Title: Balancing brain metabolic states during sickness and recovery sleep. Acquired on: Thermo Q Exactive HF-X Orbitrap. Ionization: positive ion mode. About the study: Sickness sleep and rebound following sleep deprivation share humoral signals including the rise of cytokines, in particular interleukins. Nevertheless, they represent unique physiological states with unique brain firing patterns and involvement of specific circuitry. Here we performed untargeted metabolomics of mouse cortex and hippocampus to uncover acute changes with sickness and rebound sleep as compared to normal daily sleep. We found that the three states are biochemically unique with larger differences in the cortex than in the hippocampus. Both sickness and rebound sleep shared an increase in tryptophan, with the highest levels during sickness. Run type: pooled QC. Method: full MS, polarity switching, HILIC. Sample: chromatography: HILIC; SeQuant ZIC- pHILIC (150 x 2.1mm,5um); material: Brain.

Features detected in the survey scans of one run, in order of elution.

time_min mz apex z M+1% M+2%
9.67 171.0051 2.2e6 - - -
9.67 112.5550 1.5e6 - - -
9.67 188.0316 1.1e6 - - -
9.67 260.0526 8.2e5 - - -
9.67 95.0603 7.2e5 - - -
9.67 255.0640 5.7e5 - - -
9.67 234.0767 5.7e5 - - -
9.67 452.2167 4.2e5 - - -
9.67 263.1110 3.7e5 - - -
9.67 151.0964 3.2e5 - - -
9.67 192.9871 2.9e5 - - -
9.67 638.0550 2.8e5 - - -
9.67 153.1272 2.6e5 - - -
9.67 182.0559 2.6e5 - - -
9.69 224.1027 2.4e6 1 9 -
9.69 191.0660 1.5e6 - - -
9.69 242.1263 1.2e6 - - -
9.69 212.1007 6.9e5 - - -
9.69 157.0737 5.7e5 - - -
9.69 184.0925 4.7e5 - - -
9.69 93.0447 4.6e5 - - -
9.69 248.9822 4.3e5 - - -
9.69 176.0663 4.2e5 - - -
9.69 119.0895 4.2e5 - - -
9.69 121.5699 3.9e5 - - -
9.69 179.1290 3.8e5 - - -
9.71 134.0447 4.8e6 - - -
9.71 114.0661 4.7e6 - - -
9.71 138.0548 2.2e6 - - -
9.71 262.1029 1.2e6 1 11 -
9.71 405.0088 5.5e5 - - -
9.71 848.2097 5.3e5 - - -
9.71 355.2835 5.1e5 - - -
9.71 241.1234 5.0e5 - - -
9.71 270.1002 5.0e5 - - -
9.71 156.0809 4.5e5 - - -
9.71 771.1136 4.0e5 - - -
9.71 426.9904 3.5e5 - - -
9.73 608.0879 5.8e6 1 18 5
9.73 144.0654 8.9e5 - - -
